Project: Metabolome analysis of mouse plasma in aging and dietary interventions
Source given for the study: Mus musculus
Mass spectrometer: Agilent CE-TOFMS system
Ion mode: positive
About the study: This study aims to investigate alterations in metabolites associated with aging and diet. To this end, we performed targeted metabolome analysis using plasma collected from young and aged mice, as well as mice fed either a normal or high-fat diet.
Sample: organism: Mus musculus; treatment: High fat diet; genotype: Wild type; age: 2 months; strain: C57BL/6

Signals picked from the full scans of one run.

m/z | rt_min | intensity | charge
93.024 | 37.78 | 6.3e3 | -
197.229 | 37.78 | 2.4e3 | -
457.353 | 37.79 | 3.0e3 | -
107.069 | 37.80 | 4.2e3 | -
64.980 | 37.80 | 2.7e3 | -
211.036 | 37.80 | 2.7e3 | -
151.090 | 37.82 | 3.9e3 | -
66.267 | 37.83 | 7.8e3 | -
66.663 | 37.83 | 4.4e3 | -
67.314 | 37.83 | 2.5e3 | -
75.045 | 37.84 | 3.5e3 | -
68.072 | 37.85 | 2.5e3 | -
93.020 | 37.87 | 5.9e3 | -
162.997 | 37.87 | 2.5e3 | -
75.079 | 37.88 | 5.8e3 | -
135.023 | 37.88 | 2.8e3 | -
87.081 | 37.88 | 2.6e3 | -
297.246 | 37.90 | 2.6e3 | -
66.700 | 37.91 | 4.1e3 | -
67.498 | 37.91 | 2.3e3 | -
67.446 | 37.91 | 2.3e3 | -
75.076 | 37.92 | 5.8e3 | -
385.292 | 37.93 | 2.5e3 | -
153.036 | 37.94 | 5.8e3 | -
182.038 | 37.94 | 2.5e3 | -
84.963 | 37.97 | 2.4e3 | -
84.076 | 37.97 | 2.2e3 | -
134.039 | 37.98 | 2.2e3 | -
66.024 | 37.99 | 8.7e3 | -
267.229 | 37.99 | 2.5e3 | -
66.253 | 38.00 | 8.0e3 | -
116.996 | 38.00 | 5.0e3 | -
66.945 | 38.00 | 3.3e3 | -
135.024 | 38.01 | 3.1e3 | -
101.013 | 38.01 | 2.3e3 | -
66.230 | 38.03 | 8.2e3 | -
68.072 | 38.03 | 2.8e3 | -
129.033 | 38.05 | 5.5e3 | -
67.408 | 38.05 | 2.4e3 | -
67.026 | 38.08 | 3.2e3 | -
